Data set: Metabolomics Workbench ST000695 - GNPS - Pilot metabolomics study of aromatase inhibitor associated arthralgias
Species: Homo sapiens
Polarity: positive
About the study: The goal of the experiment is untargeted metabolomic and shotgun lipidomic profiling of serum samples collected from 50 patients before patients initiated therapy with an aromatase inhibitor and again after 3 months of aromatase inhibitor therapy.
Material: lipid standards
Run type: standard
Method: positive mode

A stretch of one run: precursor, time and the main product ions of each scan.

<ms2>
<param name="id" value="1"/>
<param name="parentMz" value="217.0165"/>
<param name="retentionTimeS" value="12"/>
<mz_array>55.054 83.045 98.970 101.055 111.038 113.053 115.957 116.942 116.966 127.068 133.966 143.961 155.061 157.008 157.964 158.004 173.071 175.974 193.985 199.085</mz_array>
<intensity_array>213 306 498 108 492 59 312 53 82 63 293 44 999 122 174 141 944 806 88 117</intensity_array>
</ms2>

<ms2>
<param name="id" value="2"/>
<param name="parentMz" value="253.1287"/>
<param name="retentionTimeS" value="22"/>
<mz_array>59.063 104.993 116.968 134.979 171.023 195.037 207.120 235.117 236.091 236.172</mz_array>
<intensity_array>401 140 615 59 107 999 52 59 53 84</intensity_array>
</ms2>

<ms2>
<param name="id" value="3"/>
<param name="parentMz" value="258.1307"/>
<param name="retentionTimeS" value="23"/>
<mz_array>104.108 139.035 155.069 171.063 217.020 241.160 258.131</mz_array>
<intensity_array>29 24 121 433 436 25 999</intensity_array>
</ms2>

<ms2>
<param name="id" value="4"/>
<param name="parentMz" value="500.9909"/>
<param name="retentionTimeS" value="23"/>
<mz_array>104.993 172.977 186.994 254.980 255.063 268.996 322.905 336.981 337.054 350.995 410.934 418.983 432.998 441.125 486.913 500.985</mz_array>
<intensity_array>224 278 579 466 124 999 163 71 47 48 105 538 175 82 57 815</intensity_array>
</ms2>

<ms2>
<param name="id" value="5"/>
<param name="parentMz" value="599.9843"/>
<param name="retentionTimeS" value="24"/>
<mz_array>104.990 128.954 186.994 189.971 268.999 271.970 292.954 344.982 353.976 432.990 433.014 435.979 436.000 457.959 515.017 517.968 517.981 518.004 539.968 599.981</mz_array>
<intensity_array>69 131 619 140 999 168 70 101 128 85 325 330 340 87 62 90 241 336 198 905</intensity_array>
</ms2>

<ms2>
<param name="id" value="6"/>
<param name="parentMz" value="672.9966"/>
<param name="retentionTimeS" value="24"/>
<mz_array>262.982 344.985 426.989 508.988 590.997 672.993</mz_array>
<intensity_array>288 999 159 652 151 471</intensity_array>
</ms2>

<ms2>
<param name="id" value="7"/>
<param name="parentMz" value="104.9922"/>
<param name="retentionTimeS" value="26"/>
<mz_array>58.069 60.082 61.088 64.019 104.994</mz_array>
<intensity_array>50 44 74 999 791</intensity_array>
</ms2>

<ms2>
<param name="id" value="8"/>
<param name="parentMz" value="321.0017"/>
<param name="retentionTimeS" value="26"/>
<mz_array>157.082 217.077 238.998 239.089 239.121 239.132 262.985 321.002</mz_array>
<intensity_array>57 43 999 704 58 45 53 373</intensity_array>
</ms2>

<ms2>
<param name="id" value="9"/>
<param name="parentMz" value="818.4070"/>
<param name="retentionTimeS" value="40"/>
<mz_array>119.086 281.139 387.181 404.207 415.212 432.238 818.410</mz_array>
<intensity_array>96 51 218 102 999 507 182</intensity_array>
</ms2>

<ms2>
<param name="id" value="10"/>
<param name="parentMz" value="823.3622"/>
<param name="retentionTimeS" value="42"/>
<mz_array>409.163 437.193 823.365</mz_array>
<intensity_array>229 999 209</intensity_array>
</ms2>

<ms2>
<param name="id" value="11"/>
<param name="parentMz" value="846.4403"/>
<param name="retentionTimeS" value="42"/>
<mz_array>119.086 281.138 415.212 432.238 846.440</mz_array>
<intensity_array>89 47 999 435 216</intensity_array>
</ms2>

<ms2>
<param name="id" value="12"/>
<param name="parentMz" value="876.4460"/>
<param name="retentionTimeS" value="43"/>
<mz_array>119.085 194.117 252.100 281.141 415.210 416.213 417.216 432.236 445.213 460.265 461.270 462.275 876.439</mz_array>
<intensity_array>119 233 45 69 724 135 72 264 999 280 440 332 124</intensity_array>
</ms2>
